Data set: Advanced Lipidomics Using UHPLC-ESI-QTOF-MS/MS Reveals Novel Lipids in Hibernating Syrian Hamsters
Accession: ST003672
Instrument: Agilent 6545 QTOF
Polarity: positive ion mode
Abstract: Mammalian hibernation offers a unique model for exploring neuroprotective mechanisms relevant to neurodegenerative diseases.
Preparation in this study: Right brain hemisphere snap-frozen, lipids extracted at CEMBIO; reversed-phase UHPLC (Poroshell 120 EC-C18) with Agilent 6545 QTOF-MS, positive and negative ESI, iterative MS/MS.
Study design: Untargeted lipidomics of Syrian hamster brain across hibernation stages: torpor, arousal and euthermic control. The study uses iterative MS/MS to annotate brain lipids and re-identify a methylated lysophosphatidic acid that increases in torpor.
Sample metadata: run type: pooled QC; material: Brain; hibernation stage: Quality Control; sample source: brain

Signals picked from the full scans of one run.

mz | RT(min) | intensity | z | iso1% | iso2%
642.612 | 10.30 | 9.8e2 | - | - | -
1000.464 | 10.31 | 2.0e3 | 1 | 62 | -
920.516 | 10.31 | 1.5e3 | 1 | 53 | -
855.510 | 10.31 | 1.1e3 | - | - | -
384.295 | 10.31 | 9.7e2 | - | - | -
808.645 | 10.33 | 1.4e3 | - | - | -
112.095 | 10.33 | 1.2e3 | - | - | -
777.628 | 10.35 | 3.4e3 | - | - | -
624.603 | 10.35 | 3.1e3 | 1 | 49 | -
796.523 | 10.35 | 1.5e3 | 1 | 49 | -
250.144 | 10.35 | 8.1e2 | - | - | -
852.622 | 10.36 | 2.0e3 | 1 | 51 | -
728.559 | 10.36 | 9.7e2 | - | - | -
167.154 | 10.38 | 1.1e3 | - | - | -
285.229 | 10.40 | 3.3e3 | 1 | 22 | -
740.555 | 10.40 | 2.0e3 | 1 | 54 | -
178.129 | 10.40 | 8.6e2 | - | - | -
764.564 | 10.41 | 1.6e3 | 1 | 52 | -
566.550 | 10.41 | 8.9e2 | - | - | -
843.592 | 10.43 | 7.7e2 | - | - | -
178.124 | 10.46 | 9.8e2 | - | - | -
104.992 | 10.46 | 8.7e2 | - | - | -
148.954 | 10.48 | 8.4e2 | - | - | -
176.139 | 10.48 | 7.9e2 | - | - | -
784.630 | 10.50 | 1.4e3 | 1 | 41 | -
824.617 | 10.50 | 1.3e3 | 1 | 54 | -
165.055 | 10.50 | 1.2e3 | - | - | -
778.616 | 10.50 | 8.9e2 | 1 | 53 | -
340.259 | 10.51 | 7.2e3 | - | - | -
818.605 | 10.51 | 2.1e3 | 1 | 54 | -
766.616 | 10.51 | 1.0e3 | 1 | 64 | -
152.107 | 10.51 | 8.7e2 | - | - | -
760.637 | 10.51 | 7.9e2 | - | - | -
120.092 | 10.53 | 1.5e3 | - | - | -
241.003 | 10.53 | 1.3e3 | - | - | -
198.993 | 10.54 | 1.1e3 | - | - | -
287.208 | 10.54 | 1.0e3 | - | - | -
860.538 | 10.54 | 8.4e2 | 1 | 60 | -
106.966 | 10.56 | 1.6e3 | - | - | -
213.009 | 10.56 | 1.2e3 | - | - | -
188.968 | 10.56 | 8.5e2 | - | - | -
789.617 | 10.58 | 4.3e3 | 1 | 47 | 22
802.675 | 10.58 | 2.2e3 | - | - | -
190.942 | 10.58 | 1.9e3 | - | - | -
836.541 | 10.58 | 9.1e2 | - | - | -
313.274 | 10.59 | 2.1e3 | 1 | 26 | -
551.503 | 10.59 | 1.8e3 | 1 | 38 | -
810.644 | 10.59 | 1.2e3 | 1 | 52 | -
824.656 | 10.59 | 8.2e2 | 1 | 56 | -
828.692 | 10.61 | 4.5e3 | 1 | 54 | 17
800.670 | 10.61 | 1.1e3 | - | - | -
230.957 | 10.61 | 7.9e2 | - | - | -
764.599 | 10.63 | 2.1e3 | - | - | -
105.029 | 10.63 | 1.3e3 | - | - | -
952.612 | 10.63 | 1.3e3 | 1 | 43 | -
803.678 | 10.63 | 9.2e2 | 1 | 38 | -
742.618 | 10.64 | 2.1e3 | 1 | 45 | -
850.673 | 10.64 | 1.9e3 | 1 | 50 | -
848.616 | 10.66 | 2.0e3 | 1 | 57 | -
726.543 | 10.66 | 1.7e3 | 1 | 50 | -
228.179 | 10.66 | 8.3e2 | - | - | -
128.954 | 10.68 | 4.9e3 | - | - | -
164.926 | 10.68 | 1.1e3 | - | - | -
765.603 | 10.68 | 9.9e2 | - | - | -
766.571 | 10.71 | 1.6e3 | 1 | 47 | -
578.550 | 10.71 | 1.4e3 | 1 | 42 | -
600.532 | 10.71 | 1.0e3 | 1 | 49 | -
814.539 | 10.71 | 8.1e2 | - | - | -
225.131 | 10.73 | 5.4e3 | - | - | -
194.118 | 10.73 | 4.8e3 | - | - | -
148.097 | 10.73 | 4.6e3 | - | - | -
511.397 | 10.73 | 1.5e3 | - | - | -
560.539 | 10.73 | 8.7e2 | - | - | -
398.312 | 10.74 | 3.6e3 | - | - | -
636.603 | 10.76 | 6.1e3 | 1 | 45 | 15
227.175 | 10.76 | 4.6e3 | - | - | -
797.586 | 10.76 | 2.6e3 | - | - | -
633.582 | 10.76 | 1.1e3 | - | - | -
777.609 | 10.78 | 3.2e3 | - | - | -
878.585 | 10.78 | 8.3e2 | 1 | 68 | -
796.523 | 10.79 | 9.0e3 | 1 | 47 | -
223.116 | 10.79 | 3.1e3 | - | - | -
341.263 | 10.79 | 1.8e3 | - | - | -
984.470 | 10.79 | 1.5e3 | 1 | 50 | -
498.488 | 10.79 | 1.4e3 | 1 | 37 | -
838.512 | 10.79 | 1.1e3 | 1 | 56 | -
316.234 | 10.79 | 9.6e2 | - | - | -
164.928 | 10.79 | 8.8e2 | - | - | -
742.572 | 10.81 | 2.4e3 | 1 | 50 | -
804.570 | 10.81 | 8.1e2 | - | - | -
676.527 | 10.83 | 4.1e3 | 1 | 38 | 14
878.525 | 10.83 | 2.2e3 | 1 | 52 | 19
399.317 | 10.83 | 1.3e3 | - | - | -
698.510 | 10.83 | 9.4e2 | 1 | 69 | -
453.343 | 10.86 | 4.3e3 | - | - | -
595.530 | 10.88 | 1.4e3 | - | - | -
802.641 | 10.89 | 4.4e3 | 1 | 46 | -
140.126 | 10.89 | 1.2e3 | - | - | -
1528.107 | 10.89 | 1.1e3 | 1 | 77 | -
928.518 | 10.91 | 1.4e3 | - | - | -
